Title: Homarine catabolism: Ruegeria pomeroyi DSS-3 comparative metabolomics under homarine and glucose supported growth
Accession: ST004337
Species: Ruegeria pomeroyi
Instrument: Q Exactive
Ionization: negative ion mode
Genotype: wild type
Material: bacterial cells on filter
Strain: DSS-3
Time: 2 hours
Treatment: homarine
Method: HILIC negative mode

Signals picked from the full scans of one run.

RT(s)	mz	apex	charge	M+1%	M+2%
1463	191.057	5.3e5	-	-	-
1463	112.003	5.0e5	-	-	-
1463	157.015	3.8e5	-	-	-
1465	105.045	8.6e5	-	-	-
1465	182.056	5.1e5	-	-	-
1466	81.045	1.1e6	-	-	-
1469	112.984	8.3e5	-	-	-
1469	74.993	8.1e5	-	-	-
1470	94.979	2.8e6	-	-	-
1470	85.003	9.3e5	-	-	-
1470	111.055	6.3e5	-	-	-
1470	112.003	5.6e5	-	-	-
1473	72.992	1.3e6	-	-	-
1474	114.019	1.3e6	-	-	-
1474	100.003	1.0e6	-	-	-
1475	112.984	7.8e5	-	-	-
1475	132.056	1.3e6	-	-	-
1480	72.992	1.3e6	-	-	-
1480	149.035	5.2e5	-	-	-
1482	80.964	1.0e6	-	-	-
1483	155.045	6.2e5	-	-	-
1483	101.034	4.5e5	-	-	-
1485	143.045	4.9e5	-	-	-
1486	98.024	4.3e6	-	-	-
1486	66.009	2.0e6	-	-	-
1486	72.992	1.6e6	-	-	-
1486	97.040	1.5e6	-	-	-
1486	114.019	1.5e6	-	-	-
1486	138.030	1.2e6	-	-	-
1486	100.003	1.0e6	-	-	-
1486	126.030	7.4e5	-	-	-
1486	94.029	7.3e5	-	-	-
1486	129.030	6.5e5	-	-	-
1486	153.030	5.9e5	-	-	-
1486	168.041	5.7e5	-	-	-
1486	102.018	5.5e5	-	-	-
1486	126.019	5.4e5	-	-	-
1486	112.003	5.4e5	-	-	-
1486	87.019	4.6e5	-	-	-
1487	135.019	6.4e5	-	-	-
1487	105.045	8.2e5	-	-	-
1488	76.003	8.1e5	-	-	-
1489	93.008	1.2e6	-	-	-
1489	110.035	1.2e6	1	7	-
1489	127.050	8.6e5	-	-	-
1489	141.030	8.5e5	-	-	-
1489	118.040	7.4e5	-	-	-
1489	112.003	5.8e5	-	-	-
1489	128.034	4.6e5	-	-	-
1490	96.008	2.2e6	-	-	-
1493	105.045	7.7e5	-	-	-
1493	131.035	4.9e5	-	-	-
1494	90.970	1.3e6	-	-	-
1495	80.964	1.1e6	-	-	-
1496	110.035	1.0e6	-	-	-
1497	124.051	8.9e5	-	-	-
